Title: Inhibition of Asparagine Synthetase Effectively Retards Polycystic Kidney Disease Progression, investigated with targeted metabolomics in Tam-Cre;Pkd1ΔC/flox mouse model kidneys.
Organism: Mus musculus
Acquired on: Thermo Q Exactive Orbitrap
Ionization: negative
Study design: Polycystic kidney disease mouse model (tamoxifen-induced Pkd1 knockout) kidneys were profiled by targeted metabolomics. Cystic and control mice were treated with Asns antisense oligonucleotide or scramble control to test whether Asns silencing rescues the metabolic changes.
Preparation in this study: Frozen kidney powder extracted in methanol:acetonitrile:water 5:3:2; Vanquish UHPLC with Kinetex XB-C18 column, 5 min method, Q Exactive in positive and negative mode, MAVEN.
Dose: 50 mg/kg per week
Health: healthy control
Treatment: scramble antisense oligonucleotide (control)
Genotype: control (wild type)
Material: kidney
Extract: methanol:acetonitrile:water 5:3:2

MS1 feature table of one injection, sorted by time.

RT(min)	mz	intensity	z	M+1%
2.63	375.278	1.5e5	-	-
2.63	413.291	1.4e5	-	-
2.63	85.501	9.0e4	-	-
2.63	405.304	8.7e4	-	-
2.63	512.290	7.7e4	-	-
2.63	419.320	6.8e4	-	-
2.63	387.294	6.7e4	-	-
2.64	389.296	4.1e5	-	-
2.64	241.217	1.8e5	-	-
2.64	285.244	8.2e4	-	-
2.64	171.066	6.4e4	-	-
2.65	265.217	3.3e5	-	-
2.65	585.364	1.4e5	1	32
2.65	330.292	8.7e4	-	-
2.65	313.239	8.5e4	-	-
2.65	133.992	8.3e4	-	-
2.65	213.150	8.3e4	-	-
2.65	447.297	8.2e4	-	-
2.65	121.030	1.5e5	-	-
2.65	461.312	1.4e5	-	-
2.65	85.949	1.2e5	-	-
2.65	227.015	8.8e4	-	-
2.65	207.106	8.6e4	-	-
2.65	221.082	8.2e4	-	-
2.65	205.160	6.1e4	-	-
2.65	136.863	2.0e5	-	-
2.65	892.607	1.2e5	-	-
2.65	375.277	1.1e5	-	-
2.65	74.025	7.7e4	-	-
2.66	285.083	1.2e5	-	-
2.66	214.859	1.1e5	-	-
2.66	161.046	8.3e4	-	-
2.66	612.386	8.2e4	-	-
2.66	169.051	6.5e4	-	-
2.66	343.267	6.3e4	-	-
2.66	869.555	6.0e5	1	51
2.66	297.244	2.5e5	-	-
2.66	97.328	2.1e5	-	-
2.66	397.333	2.0e5	-	-
2.66	827.564	1.3e5	-	-
2.66	243.087	1.2e5	-	-
2.66	389.336	1.0e5	-	-
2.66	445.336	9.9e4	-	-
2.66	521.397	9.4e4	-	-
2.66	127.040	8.7e4	-	-
2.66	736.492	8.1e4	-	-
2.66	547.422	7.5e4	-	-
2.66	93.727	7.4e4	-	-
2.66	397.254	7.1e4	-	-
2.67	83.025	5.1e5	-	-
2.67	89.024	2.7e5	-	-
2.67	287.114	1.0e5	-	-
2.67	808.515	9.9e4	-	-
2.67	569.329	9.3e4	-	-
2.67	243.124	8.8e4	-	-
2.67	713.494	8.4e4	-	-
2.67	242.176	7.9e4	-	-
2.67	866.592	7.1e4	-	-
2.67	513.355	6.8e4	-	-
2.67	99.020	6.6e4	-	-
2.67	378.301	7.2e4	-	-
2.68	796.521	1.7e5	-	-
2.68	443.302	1.0e5	-	-
2.68	418.299	9.8e4	-	-
2.68	229.072	8.7e4	-	-
2.68	766.532	8.5e4	-	-
2.68	777.626	6.2e5	1	58
2.68	701.594	3.5e5	1	56
2.68	136.863	2.0e5	-	-
2.68	160.937	1.9e5	-	-
2.68	781.502	1.6e5	-	-
2.68	168.989	9.0e4	-	-
2.68	592.364	8.4e4	-	-
2.68	114.020	7.7e4	-	-
2.68	70.504	7.1e4	-	-
2.68	635.474	6.9e4	-	-
2.68	558.402	6.4e4	-	-
2.69	98.395	7.0e5	-	-
2.69	399.221	2.7e5	-	-
2.69	70.392	2.7e5	-	-
2.69	711.506	2.0e5	-	-
2.69	403.158	1.6e5	-	-
2.69	152.002	1.2e5	-	-
2.69	455.411	1.1e5	-	-
2.69	199.061	1.1e5	-	-
2.69	531.442	1.1e5	-	-
2.69	385.236	7.0e4	-	-
2.69	83.025	5.4e5	-	-
2.69	323.190	1.7e5	-	-
2.69	75.808	1.5e5	-	-
2.69	93.021	1.5e5	-	-
2.69	273.207	1.3e5	-	-
2.69	636.528	6.8e4	-	-
2.69	100.934	3.5e5	-	-
2.69	795.518	3.1e5	-	-
2.69	160.937	1.7e5	-	-
2.69	299.259	1.4e5	-	-
2.69	196.029	9.0e4	-	-
2.69	816.533	8.2e4	-	-
2.69	486.273	7.7e4	-	-
